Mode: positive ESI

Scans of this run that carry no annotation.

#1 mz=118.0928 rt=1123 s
90.951:100 105.043:44 110.019:21 101.857:20

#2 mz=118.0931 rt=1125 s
96.015:100 99.031:75 99.949:69 77.928:58 87.096:39 105.134:33 83.937:25 74.009:19 105.919:19

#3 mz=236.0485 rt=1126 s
193.030:100 125.001:90 176.986:70 158.974:67 195.008:39 152.998:38 153.956:36 175.021:36 107.005:26 113.063:24

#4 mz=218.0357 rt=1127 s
136.953:100 176.986:65 132.992:46 100.968:35 176.996:35 180.979:29 159.973:29 164.980:28 88.970:28 114.986:25

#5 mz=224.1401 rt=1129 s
93.070:100 165.058:73 91.053:70 121.066:32 81.034:25 97.006:16 102.047:14 108.061:14 108.911:14 122.066:14

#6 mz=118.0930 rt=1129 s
105.036:100 113.975:42 114.963:39 113.967:36 72.939:33

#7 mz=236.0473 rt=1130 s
176.981:100 193.030:59 125.003:49 90.946:37 175.019:27 158.982:25 132.999:23 117.961:22 165.034:18 234.216:17

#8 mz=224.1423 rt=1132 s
93.071:100 121.064:78 165.055:75 91.054:61 103.054:52 107.046:32 79.054:29 105.047:24 94.072:21 141.016:17

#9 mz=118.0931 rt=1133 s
108.018:100 90.952:86

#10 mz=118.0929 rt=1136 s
105.039:100 94.090:47 102.949:47 102.050:36 100.909:9 108.999:9

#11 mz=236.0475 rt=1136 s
125.003:100 158.972:90 176.987:77 118.946:55 176.976:54 152.998:43 176.997:37 136.955:36 134.974:32 153.958:32

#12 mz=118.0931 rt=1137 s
105.040:100 87.005:91 114.044:85 73.982:36 78.927:30

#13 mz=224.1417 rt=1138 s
165.054:100 121.064:96 93.070:61 91.054:55 149.017:21 206.083:20 118.039:14 122.080:13 166.082:12 141.014:11

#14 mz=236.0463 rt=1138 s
176.986:100 193.025:55 175.017:46 125.006:43 106.993:39 106.986:39 135.943:39 165.035:38 175.031:37 108.963:28

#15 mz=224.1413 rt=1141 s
165.056:100 121.067:42 93.079:19 93.065:17 166.063:17 135.043:16 91.082:12 166.050:12 169.038:10 113.969:10

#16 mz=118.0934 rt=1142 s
110.017:100 105.037:73 107.950:43 83.941:18

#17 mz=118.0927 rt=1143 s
113.964:100 106.943:88 96.036:78 107.954:67 108.018:57 98.987:53 99.954:53 90.949:49 102.946:31 103.080:25

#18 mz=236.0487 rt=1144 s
125.003:100 176.981:90 161.988:53 89.940:46 176.993:46 193.027:44 106.992:38 131.974:38 175.018:36 136.953:30

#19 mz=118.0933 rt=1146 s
105.038:100 96.036:80 108.043:29 107.126:27

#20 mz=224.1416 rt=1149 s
165.056:100 121.065:70 93.071:51 91.055:38 165.072:26 122.069:20 121.084:15 93.083:15 92.055:14 91.066:14

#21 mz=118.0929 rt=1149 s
105.044:100 105.036:90 114.045:83 106.943:66 115.973:54 98.056:49 115.851:15

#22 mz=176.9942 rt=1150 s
137.041:100 165.036:32 106.994:29 84.961:27 135.965:25 148.958:21 125.006:18 137.061:18 162.973:18 148.995:11

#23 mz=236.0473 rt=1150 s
176.989:100 125.004:77 106.992:40 158.975:30 134.982:28 193.034:28 175.021:27 135.966:27 194.997:22 136.952:22

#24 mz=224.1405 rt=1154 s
165.056:100 91.053:53 93.071:46 91.060:24 78.046:20 206.081:18 90.952:17 79.054:16 102.043:13 161.970:12

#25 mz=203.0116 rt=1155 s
136.958:100 159.971:42 154.965:32 113.957:24 148.975:23 113.965:22 123.080:22 159.985:20 90.945:19 84.959:18

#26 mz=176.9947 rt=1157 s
137.036:100 132.993:28 140.145:28 151.018:27 108.002:26 91.059:24 126.006:24 132.974:24 167.959:23 106.994:22

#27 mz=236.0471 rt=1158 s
125.003:100 193.030:73 106.993:50 175.016:32 136.955:32 152.999:32 177.986:27 176.985:25 194.995:22 134.990:21

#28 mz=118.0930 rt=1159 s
114.047:100 108.034:90 115.007:52

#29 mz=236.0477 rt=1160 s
125.002:100 193.029:50 175.015:36 152.999:29 176.984:29 165.032:22 135.968:21 136.961:17 150.982:17 193.052:14

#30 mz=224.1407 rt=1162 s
165.056:100 121.064:90 91.053:81 93.069:48 94.085:30 166.065:26 134.024:17 125.005:17 197.889:16 119.058:16

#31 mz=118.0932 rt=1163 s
105.036:100 104.018:55 99.946:51 72.939:32 80.901:19

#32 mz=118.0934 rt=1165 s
90.957:100 111.972:90 113.964:42 79.064:32

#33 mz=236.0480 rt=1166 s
106.992:100 125.003:59 152.999:58 176.984:50 193.028:48 153.955:23 208.995:17 118.941:14 135.936:14 90.900:14

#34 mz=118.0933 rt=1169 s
105.044:100 105.036:33 102.872:30

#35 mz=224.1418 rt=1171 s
93.070:100 165.056:96 121.065:59 103.059:36 119.048:23 91.055:23 130.000:16 91.905:15 118.048:15 176.987:14

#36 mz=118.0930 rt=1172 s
105.051:100 90.903:82 114.049:74 92.058:64 113.964:54 101.907:26 110.104:18

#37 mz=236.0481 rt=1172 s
125.003:100 106.994:44 176.988:43 193.027:40 193.038:31 152.995:29 193.016:26 158.972:22 153.959:18 175.016:16

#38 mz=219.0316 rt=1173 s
176.985:100 118.941:17 158.976:17 132.995:16 153.956:15 135.947:13 149.006:11 164.987:9 194.995:9 90.949:9

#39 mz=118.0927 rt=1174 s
105.037:100 108.960:49 87.005:34 106.953:28 116.020:27 86.965:18 106.943:15

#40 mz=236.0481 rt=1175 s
125.004:100 193.028:68 176.985:58 106.992:34 194.996:28 177.000:22 153.000:19 152.990:18 197.012:18 149.990:18

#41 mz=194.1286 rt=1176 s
135.042:100 138.068:66 107.057:17 79.053:17 184.940:17 109.056:16 184.950:16 105.084:15 138.886:9 150.058:7

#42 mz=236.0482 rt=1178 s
125.002:100 106.992:58 176.982:52 135.969:42 193.035:38 194.997:30 148.992:29 175.024:29 125.017:24 83.951:20

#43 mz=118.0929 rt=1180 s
99.030:100 75.993:41

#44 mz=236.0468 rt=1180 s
125.004:100 176.988:65 193.033:54 106.992:53 152.999:47 134.985:23 194.998:17 131.041:15 135.015:14 148.982:13

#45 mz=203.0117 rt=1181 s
136.952:100 143.997:49 148.986:35 129.998:34 174.983:32 108.957:31 136.966:31 90.944:29 118.959:27 178.991:27

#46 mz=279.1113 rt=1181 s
176.985:100 149.025:82 158.973:77 136.955:58 205.016:57 153.956:50 203.001:42 179.000:38 135.946:35 100.969:26

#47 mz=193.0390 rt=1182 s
135.046:100 107.053:47 95.098:25 153.006:24 133.104:22 125.008:21 123.058:20 118.949:18 124.996:18 152.072:18

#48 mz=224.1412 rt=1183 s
165.056:100 121.065:37 93.074:23 119.051:22 92.059:14 135.045:12 91.053:11 103.057:8 125.027:8 184.923:7

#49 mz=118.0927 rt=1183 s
114.044:100 113.964:69 112.984:63 95.017:60 87.002:54 112.108:37 107.935:17

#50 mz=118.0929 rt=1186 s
96.012:100 114.045:81 105.040:79 103.041:74 99.043:43 89.959:26 108.070:19

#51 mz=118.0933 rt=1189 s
113.964:100 85.085:80

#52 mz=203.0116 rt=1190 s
84.961:100 136.953:68 159.968:53 116.972:31 152.015:30 156.010:30 118.942:28 90.949:26 125.987:26 176.983:26

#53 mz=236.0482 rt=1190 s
175.021:100 125.002:61 176.982:43 193.031:41 153.002:33 106.996:29 135.965:28 176.145:22 197.013:21 148.023:18

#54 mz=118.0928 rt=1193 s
102.049:100 114.045:83 116.055:58 104.855:50 98.966:42

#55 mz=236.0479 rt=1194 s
176.986:100 193.032:68 175.019:60 147.020:30 165.036:27 194.997:27 125.004:26 135.968:24 106.994:22 153.953:22

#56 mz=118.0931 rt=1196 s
105.038:100 105.046:87 106.943:60 111.941:34 78.920:28 98.000:28 105.004:23 104.083:17

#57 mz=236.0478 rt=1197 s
176.985:100 106.995:66 125.004:61 193.032:51 153.955:46 153.007:34 195.015:33 175.019:29 179.004:29 130.986:17

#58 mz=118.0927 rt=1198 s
105.043:100 90.946:89 77.891:31

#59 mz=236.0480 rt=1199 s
125.004:100 175.016:91 193.032:68 158.976:61 106.992:60 194.992:32 176.981:27 176.992:26 206.948:25 139.978:22

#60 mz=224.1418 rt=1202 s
165.056:100 93.070:87 224.139:52 121.064:47 91.057:32 91.050:25 165.076:20 166.055:20 92.058:17 119.049:16

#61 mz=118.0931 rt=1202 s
105.041:100 90.948:79

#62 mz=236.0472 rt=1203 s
125.001:100 176.984:91 193.033:69 106.991:65 175.025:63 195.041:46 152.998:38 104.951:35 106.999:28 134.997:25

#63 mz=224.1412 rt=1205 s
165.056:100 91.052:72 93.071:53 121.065:42 103.054:28 166.056:24 93.079:19 91.081:13 92.065:11 115.961:11

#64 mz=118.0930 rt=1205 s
105.038:100 105.047:51 113.970:23

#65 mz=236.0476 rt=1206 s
176.984:100 125.003:99 106.994:65 193.031:54 147.014:43 153.957:36 135.970:35 175.016:33 134.988:33 175.027:32

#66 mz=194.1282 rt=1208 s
135.043:100 107.049:26 154.941:17 138.066:16 102.097:15 143.032:15 149.133:14 182.074:14 146.934:14 165.038:13
